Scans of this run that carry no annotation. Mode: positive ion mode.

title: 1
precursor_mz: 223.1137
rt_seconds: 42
mz: [117.060, 118.065, 119.073, 120.079, 130.063, 158.096, 159.101, 176.107, 177.111, 223.116]
i: [3, 4, 8, 8, 3, 14, 3, 100, 12, 4]

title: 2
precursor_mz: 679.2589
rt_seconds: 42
mz: [105.034, 337.040, 337.106, 338.112, 363.168, 365.135, 366.139, 367.143, 487.560, 552.941]
i: [5, 4, 52, 16, 4, 100, 24, 5, 6, 5]

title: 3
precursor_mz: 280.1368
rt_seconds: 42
mz: [95.090, 116.072, 119.049, 121.060, 133.032, 136.075, 137.080, 147.043, 150.057, 280.137]
i: [4, 82, 5, 5, 9, 100, 6, 4, 10, 10]

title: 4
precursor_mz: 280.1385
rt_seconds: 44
mz: [116.069, 119.036, 133.032, 136.076, 150.055, 152.060, 178.083, 237.063, 245.145, 262.101]
i: [59, 4, 4, 100, 8, 4, 4, 5, 4, 10]

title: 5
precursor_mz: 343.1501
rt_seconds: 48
mz: [86.097, 87.103, 105.036, 129.057, 145.025, 163.075, 164.074, 201.129, 290.886, 341.262]
i: [7, 5, 17, 5, 4, 100, 12, 4, 4, 5]

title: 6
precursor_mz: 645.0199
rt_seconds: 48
mz: [121.030, 150.065, 320.972, 331.155, 333.177, 337.109, 487.484, 488.893, 577.007, 641.513]
i: [44, 78, 41, 44, 42, 100, 52, 47, 42, 55]

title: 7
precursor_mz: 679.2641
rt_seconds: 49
mz: [238.055, 337.106, 338.108, 339.109, 356.029, 365.136, 366.138, 380.987, 577.231, 600.912]
i: [4, 64, 7, 6, 3, 100, 15, 4, 4, 4]

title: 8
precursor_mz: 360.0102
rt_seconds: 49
mz: [105.033, 149.056, 163.004, 163.076, 164.081, 207.024, 224.059, 241.077, 252.076, 325.191]
i: [25, 11, 12, 100, 13, 8, 8, 6, 7, 6]

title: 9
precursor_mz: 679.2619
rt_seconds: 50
mz: [321.035, 337.105, 338.113, 365.065, 365.135, 366.137, 367.140, 407.040, 452.021, 616.479]
i: [6, 79, 19, 4, 100, 22, 7, 5, 4, 4]

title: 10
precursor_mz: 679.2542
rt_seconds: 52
mz: [163.073, 337.106, 337.976, 338.110, 365.054, 365.133, 366.144, 434.110, 488.773, 532.155]
i: [5, 66, 3, 10, 4, 100, 31, 4, 3, 3]

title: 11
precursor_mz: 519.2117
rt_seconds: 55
mz: [105.038, 146.058, 159.094, 188.071, 205.096, 206.099, 316.144, 335.180, 337.104, 517.131]
i: [10, 20, 13, 100, 91, 27, 11, 12, 22, 12]

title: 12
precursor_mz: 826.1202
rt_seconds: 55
mz: [146.060, 188.070, 189.079, 205.098, 330.907, 455.979, 477.994, 622.031, 623.025, 624.047]
i: [9, 29, 8, 34, 7, 6, 9, 100, 19, 9]

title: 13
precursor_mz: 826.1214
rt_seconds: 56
mz: [146.060, 188.070, 203.053, 205.098, 439.521, 540.010, 621.951, 622.025, 623.033, 644.013]
i: [8, 20, 16, 37, 7, 15, 9, 100, 12, 10]

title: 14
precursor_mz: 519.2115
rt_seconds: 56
mz: [132.081, 146.063, 188.069, 189.078, 205.095, 206.100, 223.073, 332.152, 337.106, 397.424]
i: [17, 21, 79, 23, 100, 14, 12, 12, 12, 12]

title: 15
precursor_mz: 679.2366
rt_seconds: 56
mz: [140.067, 193.018, 337.102, 338.103, 365.134, 366.139, 367.156, 603.521, 612.065, 623.016]
i: [5, 4, 50, 12, 100, 34, 4, 4, 3, 3]

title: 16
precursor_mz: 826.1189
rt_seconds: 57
mz: [146.063, 188.070, 204.954, 205.096, 287.964, 444.086, 539.997, 622.030, 622.990, 623.040]
i: [8, 29, 4, 18, 4, 5, 5, 100, 5, 11]

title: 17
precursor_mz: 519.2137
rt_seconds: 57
mz: [144.079, 146.058, 188.069, 205.097, 206.064, 206.101, 275.016, 305.853, 337.104, 437.026]
i: [13, 20, 79, 100, 11, 46, 10, 11, 12, 11]

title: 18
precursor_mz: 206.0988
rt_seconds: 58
mz: [118.064, 132.080, 142.064, 143.072, 144.082, 146.059, 159.090, 170.060, 188.070, 189.071]
i: [14, 8, 4, 5, 16, 45, 9, 7, 100, 14]

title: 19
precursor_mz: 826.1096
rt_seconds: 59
mz: [146.057, 188.071, 205.073, 205.099, 558.014, 622.027, 622.137, 623.046, 644.003, 747.028]
i: [10, 38, 10, 35, 7, 100, 7, 11, 8, 14]

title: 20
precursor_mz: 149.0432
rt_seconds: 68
mz: [80.996, 104.000, 105.035, 105.988, 106.036, 112.947, 124.071, 127.012, 130.007]
i: [5, 5, 100, 5, 21, 8, 10, 7, 8]

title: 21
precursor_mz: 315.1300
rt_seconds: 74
mz: [105.033, 149.059, 150.064]
i: [11, 100, 12]

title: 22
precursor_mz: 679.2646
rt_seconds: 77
mz: [196.969, 297.717, 337.104, 338.063, 338.105, 365.133, 366.138, 367.158, 373.051, 542.862]
i: [5, 5, 54, 6, 15, 100, 11, 6, 6, 4]

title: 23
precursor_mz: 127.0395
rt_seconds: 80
mz: [81.033, 83.048, 84.081, 84.961, 98.078, 109.024, 115.028, 127.040]
i: [10, 5, 9, 20, 8, 9, 7, 100]

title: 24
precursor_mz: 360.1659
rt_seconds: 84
mz: [105.036, 149.061, 163.075, 164.078, 165.088, 179.093, 204.019, 243.936, 345.048, 348.144]
i: [13, 14, 100, 8, 4, 5, 4, 4, 5, 5]

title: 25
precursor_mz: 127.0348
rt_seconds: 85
mz: [84.044, 84.959, 102.973, 109.027, 127.038]
i: [5, 31, 16, 5, 100]

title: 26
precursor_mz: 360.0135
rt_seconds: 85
mz: [105.035, 117.072, 163.074, 164.082, 170.114, 187.106, 230.912, 241.116, 310.008, 358.010]
i: [33, 8, 100, 16, 7, 14, 8, 7, 8, 8]

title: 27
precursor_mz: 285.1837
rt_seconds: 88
mz: [116.062, 119.081, 135.029, 142.121, 143.121, 164.989, 172.061, 212.016, 217.068, 281.034]
i: [5, 6, 8, 100, 5, 6, 7, 7, 10, 9]

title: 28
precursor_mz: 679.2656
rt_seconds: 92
mz: [291.980, 325.981, 334.047, 337.103, 338.112, 365.047, 365.135, 366.138, 367.141, 444.900]
i: [4, 4, 4, 52, 4, 5, 100, 25, 4, 4]

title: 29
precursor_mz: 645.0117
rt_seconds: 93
mz: [149.062, 269.927, 316.118, 335.096, 337.109, 428.391, 463.450, 555.896, 598.544, 645.016]
i: [62, 19, 31, 22, 61, 19, 22, 19, 23, 100]

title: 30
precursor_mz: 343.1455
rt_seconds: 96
mz: [83.086, 105.032, 163.075, 164.078, 196.056, 215.022, 253.884, 253.943, 274.061, 311.962]
i: [6, 25, 100, 12, 6, 7, 5, 5, 5, 5]

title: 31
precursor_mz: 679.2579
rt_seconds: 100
mz: [319.369, 337.102, 338.120, 365.079, 365.137, 366.143, 366.929, 367.132, 445.999, 592.466]
i: [4, 52, 11, 7, 100, 9, 4, 4, 4, 4]

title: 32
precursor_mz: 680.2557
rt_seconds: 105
mz: [313.383, 337.106, 338.106, 365.135, 366.137, 367.140, 475.288, 551.285, 640.997, 657.931]
i: [3, 55, 14, 100, 16, 5, 3, 3, 3, 3]

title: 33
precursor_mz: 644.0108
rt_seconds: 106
mz: [150.064, 214.962, 284.110, 303.088, 337.069, 337.104, 343.050, 484.090, 641.005, 644.011]
i: [6, 7, 8, 6, 6, 6, 5, 5, 12, 100]

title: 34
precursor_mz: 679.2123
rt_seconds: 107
mz: [139.059, 168.068, 337.105, 338.107, 365.089, 365.136, 366.140, 367.133, 527.327, 622.050]
i: [5, 4, 54, 9, 4, 100, 16, 4, 4, 5]

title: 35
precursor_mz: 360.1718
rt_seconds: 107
mz: [81.034, 105.032, 106.035, 163.075, 164.079, 182.992, 199.116, 209.156, 238.120, 244.928]
i: [7, 13, 6, 100, 12, 6, 6, 8, 8, 7]

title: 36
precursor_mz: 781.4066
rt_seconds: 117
mz: [181.094, 187.107, 199.105, 201.124, 313.180, 337.099, 339.200, 355.203, 367.199, 781.410]
i: [36, 60, 25, 18, 16, 20, 18, 27, 37, 100]

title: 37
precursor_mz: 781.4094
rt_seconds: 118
mz: [169.095, 181.095, 187.107, 199.107, 229.120, 355.200, 356.204, 367.196, 553.295, 781.409]
i: [8, 6, 28, 9, 6, 17, 7, 11, 16, 100]

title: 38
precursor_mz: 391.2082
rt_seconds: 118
mz: [181.093, 187.107, 188.110, 200.108, 201.123, 229.120, 278.144, 355.189, 367.195, 368.213]
i: [25, 100, 18, 17, 22, 56, 16, 14, 28, 19]

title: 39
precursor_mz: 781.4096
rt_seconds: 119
mz: [141.102, 171.111, 187.107, 188.112, 199.108, 355.200, 367.200, 553.296, 596.314, 781.410]
i: [5, 16, 50, 7, 10, 16, 16, 15, 5, 100]

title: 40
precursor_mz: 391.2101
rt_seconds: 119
mz: [171.111, 181.098, 187.106, 188.086, 199.106, 201.122, 249.150, 278.145, 296.161, 367.200]
i: [13, 13, 100, 7, 10, 9, 7, 9, 9, 13]

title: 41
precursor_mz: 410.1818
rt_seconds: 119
mz: [84.046, 131.003, 149.061, 171.074, 223.055, 253.089, 254.087, 296.115, 339.221, 410.177]
i: [11, 11, 9, 9, 9, 10, 12, 9, 11, 100]

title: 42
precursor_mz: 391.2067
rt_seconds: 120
mz: [141.101, 171.114, 187.108, 199.109, 201.118, 229.115, 278.146, 355.191, 367.199, 368.199]
i: [8, 13, 100, 15, 15, 22, 6, 9, 16, 6]

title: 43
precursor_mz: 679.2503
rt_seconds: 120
mz: [169.098, 204.087, 337.105, 337.224, 338.106, 365.072, 365.135, 366.142, 367.130, 399.239]
i: [6, 8, 55, 5, 10, 10, 100, 27, 5, 4]

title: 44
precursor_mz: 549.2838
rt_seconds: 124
mz: [171.077, 201.119, 261.126, 337.102, 338.104, 398.249, 419.732, 526.907, 535.117, 549.280]
i: [29, 34, 15, 100, 23, 16, 28, 13, 13, 81]

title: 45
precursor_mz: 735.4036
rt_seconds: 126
mz: [141.099, 169.101, 170.104, 186.076, 256.132, 266.153, 365.218, 371.192, 664.368, 735.401]
i: [7, 14, 5, 6, 5, 14, 5, 64, 5, 100]

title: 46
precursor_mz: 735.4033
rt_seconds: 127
mz: [141.102, 169.095, 266.148, 274.138, 294.176, 365.223, 366.216, 371.191, 372.196, 735.400]
i: [8, 18, 11, 19, 6, 7, 6, 67, 12, 100]

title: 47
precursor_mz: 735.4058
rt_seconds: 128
mz: [169.097, 195.110, 199.105, 266.150, 274.141, 365.221, 371.193, 372.191, 664.380, 735.406]
i: [10, 4, 4, 14, 8, 8, 36, 6, 6, 100]

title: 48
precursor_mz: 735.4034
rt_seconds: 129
mz: [141.103, 169.097, 177.087, 266.149, 274.141, 337.221, 365.218, 371.192, 372.197, 735.403]
i: [5, 9, 5, 14, 8, 7, 6, 53, 11, 100]

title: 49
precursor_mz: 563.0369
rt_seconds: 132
mz: [144.061, 156.010, 260.083, 274.092, 293.014, 294.012, 295.010, 326.995, 428.698, 496.703]
i: [6, 8, 7, 9, 100, 21, 20, 6, 7, 9]

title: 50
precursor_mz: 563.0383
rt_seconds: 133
mz: [204.014, 224.020, 271.033, 293.013, 294.011, 294.987, 295.155, 311.026, 328.991, 465.133]
i: [10, 9, 32, 100, 16, 10, 9, 9, 9, 12]

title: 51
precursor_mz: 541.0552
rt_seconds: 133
mz: [116.026, 156.011, 157.013, 197.136, 237.045, 271.033, 271.115, 271.162, 272.039, 337.109]
i: [13, 75, 13, 13, 12, 100, 13, 10, 10, 19]

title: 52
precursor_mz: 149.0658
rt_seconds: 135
mz: [105.006, 105.034, 106.036, 107.022, 126.045, 132.007]
i: [14, 100, 12, 9, 18, 11]

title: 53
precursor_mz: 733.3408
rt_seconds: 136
mz: [141.101, 169.098, 186.078, 215.141, 274.134, 337.110, 365.213, 371.193, 372.190, 610.096]
i: [17, 23, 16, 24, 19, 22, 31, 100, 31, 16]

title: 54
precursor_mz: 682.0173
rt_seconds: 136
mz: [110.072, 169.102, 217.122, 314.167, 337.105, 338.109, 365.138, 366.139, 678.387, 679.379]
i: [4, 6, 4, 5, 50, 16, 100, 24, 4, 5]

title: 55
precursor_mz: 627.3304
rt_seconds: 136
mz: [129.103, 264.933, 394.972, 471.072, 541.635, 571.422, 623.031, 624.034, 625.038, 627.330]
i: [15, 8, 7, 7, 7, 9, 22, 100, 29, 13]

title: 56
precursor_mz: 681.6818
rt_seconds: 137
mz: [195.113, 266.150, 314.172, 337.104, 338.111, 365.137, 366.139, 622.045, 678.391, 679.392]
i: [5, 5, 15, 59, 8, 100, 17, 5, 7, 5]

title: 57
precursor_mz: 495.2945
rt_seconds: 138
mz: [119.051, 147.046, 198.100, 225.092, 265.091, 337.109, 421.206, 466.265, 493.283, 495.300]
i: [9, 9, 11, 18, 9, 14, 9, 16, 19, 100]

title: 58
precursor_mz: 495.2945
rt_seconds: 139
mz: [254.161, 281.194, 320.092, 350.177, 451.995, 452.257, 467.275, 472.729, 493.283, 495.290]
i: [8, 8, 9, 8, 10, 14, 11, 8, 15, 100]

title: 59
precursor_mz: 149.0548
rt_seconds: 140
mz: [80.997, 105.034, 106.037, 126.013, 130.044, 130.086, 132.007]
i: [9, 100, 13, 7, 8, 12, 8]

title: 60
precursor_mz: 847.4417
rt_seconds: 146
mz: [173.124, 201.120, 204.087, 245.112, 314.219, 415.251, 585.318, 603.336, 843.892, 847.440]
i: [17, 14, 15, 46, 13, 14, 38, 42, 13, 100]

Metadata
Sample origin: Homo sapiens
MS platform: impact
This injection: clinical group: healthy; method: C18 reverse phase, ESI positive, Maxis Impact HD; material: feces; time: day 0; extract: ethanol-water (9:1)
Data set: Malawi Legume Study
